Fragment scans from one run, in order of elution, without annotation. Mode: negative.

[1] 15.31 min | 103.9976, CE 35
(60.0079 9999)
(69.0089 912)
(75.9933 1028)
(102.1283 1044)

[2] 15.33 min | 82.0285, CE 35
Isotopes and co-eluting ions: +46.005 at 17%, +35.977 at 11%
(64.0180 618)
(65.9973 1100)
(66.0085 660)
(66.9939 241)
(82.0286 9999)

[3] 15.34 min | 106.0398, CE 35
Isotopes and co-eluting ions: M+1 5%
(59.9953 91)
(64.0180 1081)
(64.9828 67)
(65.0133 1400)
(106.0399 9999)

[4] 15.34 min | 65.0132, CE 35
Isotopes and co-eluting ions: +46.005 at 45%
(64.0054 262)
(64.9690 96)
(65.0133 9999)

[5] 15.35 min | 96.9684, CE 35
(79.9561 9999)

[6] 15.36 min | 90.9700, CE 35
(50.0024 326)
(59.9662 117)
(74.9896 1229)
(88.1071 79)
(90.9701 9999)

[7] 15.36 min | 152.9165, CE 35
(74.9926 125)
(78.9578 58)
(134.9595 85)
(152.9167 9999)

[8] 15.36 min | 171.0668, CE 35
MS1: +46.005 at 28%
(65.0133 4709)
(78.9577 1788)
(80.9397 352)
(81.0446 1114)
(88.0032 373)
(89.0132 2793)
(89.8630 338)
(97.0357 359)
(104.9668 347)
(105.0446 2707)
(106.0396 820)
(115.0949 360)
(116.0241 533)
(120.0558 345)
(127.0752 1066)
(127.1114 421)
(129.0448 1290)
(130.0399 2054)
(144.0191 368)
(144.0557 4187)
(152.9164 746)
(153.0906 436)
(171.0668 9999)

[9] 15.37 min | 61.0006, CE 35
(60.9919 9999)

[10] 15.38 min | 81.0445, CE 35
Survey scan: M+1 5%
(64.0181 463)
(65.0133 1831)
(75.0018 99)
(78.9578 170)
(81.0446 9999)

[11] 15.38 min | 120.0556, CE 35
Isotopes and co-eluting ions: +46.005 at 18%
(61.9872 151)
(65.0133 293)
(79.0288 447)
(105.0319 153)
(120.0555 9999)

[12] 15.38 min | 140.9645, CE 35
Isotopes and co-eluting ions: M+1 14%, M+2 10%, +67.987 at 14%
(63.9612 525)
(74.9926 9999)

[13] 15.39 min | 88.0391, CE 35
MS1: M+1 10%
(53.3059 1434)
(66.7810 1503)
(69.5727 1337)
(75.3990 1256)
(75.9701 1438)
(75.9824 1487)
(84.4129 1565)
(88.0391 9999)

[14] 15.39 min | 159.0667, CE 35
(52.0817 407)
(59.9330 479)
(63.9728 416)
(65.0133 3586)
(74.9925 5976)
(76.9900 1341)
(78.9176 9999)
(90.0085 826)
(90.9698 432)
(91.0289 704)
(93.0526 1568)
(97.0647 768)
(98.9988 479)
(102.0027 443)
(105.0444 475)
(106.0398 7050)
(115.0752 1219)
(116.0243 699)
(118.0398 2563)
(118.9408 7240)
(119.0476 1307)
(132.0556 4663)
(132.9831 796)
(133.0395 571)
(136.9514 1918)
(159.0665 5893)

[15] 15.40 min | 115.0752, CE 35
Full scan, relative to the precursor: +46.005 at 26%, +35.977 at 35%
(59.0127 493)
(67.0444 524)
(71.0125 623)
(71.0490 1827)
(73.0395 1733)
(74.9926 3161)
(89.0133 518)
(102.1076 490)
(115.0753 9999)

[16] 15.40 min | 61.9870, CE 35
(61.9871 9999)
(61.9952 2724)

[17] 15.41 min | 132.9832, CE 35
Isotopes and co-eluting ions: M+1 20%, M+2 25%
(65.0133 193)
(67.0288 60)
(71.0125 56)
(74.9925 832)
(91.0289 172)
(93.0001 482)
(106.0399 174)
(115.0024 61)
(132.9832 9999)

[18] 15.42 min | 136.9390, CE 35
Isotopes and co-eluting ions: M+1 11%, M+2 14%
(79.9561 52)
(136.9390 9999)

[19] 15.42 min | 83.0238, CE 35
(56.0003 81)
(65.0133 110)
(65.9973 64)
(76.0189 58)
(83.0238 9999)

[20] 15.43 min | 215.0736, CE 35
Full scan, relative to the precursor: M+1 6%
(65.9570 1106)
(66.9648 2272)
(74.9925 173)
(92.0493 321)
(93.0528 471)
(132.9832 120)
(136.9389 99)
(138.0385 313)
(139.0419 208)
(142.9964 314)
(143.9997 519)
(144.0080 490)
(147.0999 861)
(148.9609 854)
(149.1155 1399)
(158.0072 134)
(159.0107 202)
(171.0190 97)
(174.9403 325)
(192.9511 196)
(215.0736 9999)

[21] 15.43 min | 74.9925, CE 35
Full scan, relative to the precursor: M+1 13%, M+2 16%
(74.9925 9999)

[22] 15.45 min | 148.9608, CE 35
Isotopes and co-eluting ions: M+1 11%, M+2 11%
(74.9926 5248)
(106.0399 230)
(148.9610 9999)

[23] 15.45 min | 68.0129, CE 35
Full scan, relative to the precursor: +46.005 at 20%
(50.0024 4231)
(65.9973 372)
(68.0129 9999)

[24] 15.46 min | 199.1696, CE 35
(74.9926 5629)
(86.0934 487)
(118.9935 612)
(132.9833 9106)
(133.9839 1380)
(138.9364 2092)
(157.0518 714)
(159.1155 558)
(172.9760 9999)
(173.9774 1224)
(199.1697 9037)

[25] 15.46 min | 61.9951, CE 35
(61.9871 9999)
(61.9951 2824)

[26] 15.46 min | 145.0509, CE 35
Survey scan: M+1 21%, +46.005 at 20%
(69.9902 437)
(70.0266 443)
(77.0133 879)
(100.9248 751)
(118.0399 9999)
(145.0510 3679)

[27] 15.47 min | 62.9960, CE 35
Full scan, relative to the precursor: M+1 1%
(60.9919 62)
(62.9961 9999)

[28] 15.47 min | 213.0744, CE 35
(63.9612 1048)
(64.9690 2071)
(65.9684 159)
(66.9649 86)
(92.0493 301)
(93.0527 324)
(136.0428 263)
(137.0463 148)
(141.0006 393)
(142.0041 511)
(146.0968 85)
(147.0998 751)
(148.1122 160)
(149.1155 1185)
(156.0116 153)
(157.0153 204)
(213.0780 9999)

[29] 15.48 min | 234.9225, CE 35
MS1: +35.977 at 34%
(136.9389 2834)
(154.9126 343)
(177.0914 2203)
(194.9299 6279)
(203.7701 268)
(207.8708 254)
(217.0866 297)
(218.0947 734)
(220.0978 321)
(220.1465 841)
(234.9229 9999)

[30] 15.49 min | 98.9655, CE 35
(81.9519 9999)

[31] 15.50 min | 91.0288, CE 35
(50.0024 2137)
(59.9661 493)
(64.0180 459)
(74.9895 4277)
(91.0289 9999)

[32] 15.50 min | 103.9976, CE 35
(60.0079 9999)
(65.0242 1200)
(67.9071 1267)
(70.0823 1546)
(70.1035 1612)
(75.9935 1969)

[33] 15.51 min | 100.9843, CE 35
(56.9946 3308)
(58.0286 4839)
(60.9919 1575)
(61.9953 1163)
(74.9927 9999)
(75.9130 1405)
(93.0623 1289)

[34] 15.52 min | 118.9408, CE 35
(91.0288 133)
(92.0129 147)
(95.9510 3186)
(118.9409 9999)

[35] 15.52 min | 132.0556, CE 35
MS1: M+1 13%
(50.0025 428)
(64.0181 858)
(65.0134 1445)
(67.0290 6503)
(74.9925 2186)
(77.0133 544)
(81.0446 1968)
(91.0289 9999)
(93.0003 563)
(105.0446 3554)
(132.0557 8759)

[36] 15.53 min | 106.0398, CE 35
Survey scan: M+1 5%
(59.9952 57)
(64.0180 1028)
(65.0133 1407)
(70.0567 73)
(79.0288 86)
(106.0398 9999)

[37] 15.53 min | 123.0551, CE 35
(56.0688 509)
(58.0286 1578)
(64.0181 1255)
(65.0133 1034)
(67.9754 538)
(76.0334 537)
(81.0446 7861)
(82.0286 3303)
(95.0600 754)
(110.8747 495)
(123.0552 9999)

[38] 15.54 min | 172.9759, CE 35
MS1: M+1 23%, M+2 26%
(65.0133 540)
(74.9925 4685)
(90.9701 1793)
(91.0289 481)
(132.0554 809)
(132.9833 9999)
(146.0350 703)
(146.0712 404)
(154.9465 1476)
(154.9587 887)
(172.9760 8813)

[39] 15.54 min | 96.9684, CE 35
(79.9561 9999)

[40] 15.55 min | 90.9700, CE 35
(50.0024 494)
(56.9595 69)
(59.9661 85)
(74.9896 923)
(82.0297 63)
(82.0809 68)
(90.9701 9999)

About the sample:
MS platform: Q Exactive
Sample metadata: time: 0 hours; method: HILIC negative mode DDA; latitude and longitude as deposited: 48.15 N, 123.01 W; treatment: 13C7,15N-labelled homarine; dose: 90 nM; material: marine particulate matter on filter; setting: Puget Sound seawater, 8 m depth, summer
Data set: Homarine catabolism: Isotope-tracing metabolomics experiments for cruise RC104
